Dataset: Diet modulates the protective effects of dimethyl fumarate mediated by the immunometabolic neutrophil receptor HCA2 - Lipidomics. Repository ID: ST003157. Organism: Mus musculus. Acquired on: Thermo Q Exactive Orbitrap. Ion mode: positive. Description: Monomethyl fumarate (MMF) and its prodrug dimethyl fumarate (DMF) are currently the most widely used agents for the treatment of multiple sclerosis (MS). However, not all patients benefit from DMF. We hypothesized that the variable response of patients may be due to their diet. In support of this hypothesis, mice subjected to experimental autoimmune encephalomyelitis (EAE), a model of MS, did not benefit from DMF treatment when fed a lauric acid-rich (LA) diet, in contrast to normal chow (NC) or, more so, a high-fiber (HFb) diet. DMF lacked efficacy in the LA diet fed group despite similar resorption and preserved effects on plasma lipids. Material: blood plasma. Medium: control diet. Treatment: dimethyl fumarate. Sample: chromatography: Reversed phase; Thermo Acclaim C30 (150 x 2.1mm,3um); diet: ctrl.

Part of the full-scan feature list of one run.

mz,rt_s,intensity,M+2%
577.5186,559,5.2e6,-
1968.9211,559,3.6e6,106
1959.4099,559,3.5e6,-
2338.6776,559,3.5e6,-
1579.6382,559,2.7e6,-
2373.7052,559,2.5e6,-
1576.6246,559,2.3e6,-
1948.8973,559,2.0e6,-
1589.6362,559,1.9e6,-
1967.9037,559,1.8e6,-
2352.1924,559,1.5e6,-
1949.3975,559,1.4e6,-
2356.6804,559,1.4e6,-
1185.8472,562,8.5e6,-
816.5897,562,7.2e6,-
1550.1165,562,7.2e6,-
625.5180,562,7.2e6,-
1632.1136,562,2.7e6,-
1198.3524,562,2.6e6,-
1614.1415,562,2.0e6,-
704.5750,562,9.3e5,-
717.5912,564,8.7e6,-
846.5971,564,6.4e6,-
874.5548,564,5.4e6,-
842.5655,564,3.7e6,-
842.6268,568,8.9e6,-
1549.1907,572,8.3e6,-
1469.1264,572,5.9e6,-
1548.1962,572,2.7e6,-
868.6458,572,1.5e6,-
829.6765,572,1.0e6,-
1662.1511,574,5.7e6,-
1499.1731,574,5.0e6,-
751.5991,574,4.8e6,-
1645.1158,574,4.6e6,65
1587.2050,574,4.4e6,-
1616.1596,574,4.0e6,-
1639.1595,574,2.9e6,-
1600.1678,574,2.5e6,-
341.3040,574,2.1e6,-
1510.1582,574,2.1e6,-
1618.1741,578,7.2e6,58
1695.1342,578,7.2e6,-
1576.1651,578,6.8e6,52
1602.1804,578,5.0e6,-
1796.0963,578,4.2e6,56
1530.1411,578,3.4e6,-
1495.1438,578,2.1e6,-
1504.1297,578,1.2e6,-
1634.1314,578,1.1e6,-
1551.1502,582,8.3e6,24
1520.1843,582,5.6e6,-
601.5188,582,5.1e6,-
860.6172,582,4.6e6,-
1693.1216,582,3.9e6,-
810.5191,582,2.0e6,-
1574.1417,582,1.9e6,-
1818.0813,582,1.6e6,-
1668.1091,582,8.5e5,-
830.5645,585,9.6e6,-
1556.1646,585,3.6e6,-
692.5580,585,3.6e6,-
931.5240,585,2.6e6,-
632.5229,585,2.3e6,-
1525.1926,585,1.5e6,-
1653.1291,585,1.2e6,107
716.5570,585,1.1e6,-
1715.1054,585,1.0e6,-
788.5561,589,8.0e6,-
774.5442,589,5.6e6,-
1580.1629,589,4.7e6,73
814.5712,589,3.2e6,-
1606.1810,589,2.8e6,-
840.5874,589,2.8e6,-
1659.1452,589,2.3e6,58
1683.1385,589,1.6e6,-
743.6081,589,1.4e6,-
637.4809,589,7.8e5,-
769.5549,589,4.4e5,-
863.5637,592,8.4e6,-
885.5464,592,8.0e6,-
829.6181,592,5.6e6,19
874.5548,592,3.2e6,-
1648.1451,592,2.9e6,-
907.5283,592,2.9e6,-
1670.1236,592,1.9e6,-
1691.1067,592,1.4e6,-
1681.1239,592,1.1e6,-
1638.1492,592,1.0e6,-
828.5490,592,1.0e6,-
611.5361,592,3.9e5,-
844.5829,596,2.9e6,-
1447.0306,596,2.7e6,-
812.5429,596,9.6e5,-
891.5436,596,6.0e5,-
942.5401,596,5.2e5,-
570.5472,599,7.9e6,-
721.5069,599,7.4e6,-
722.5027,599,6.3e6,-
1469.0127,599,4.9e6,-
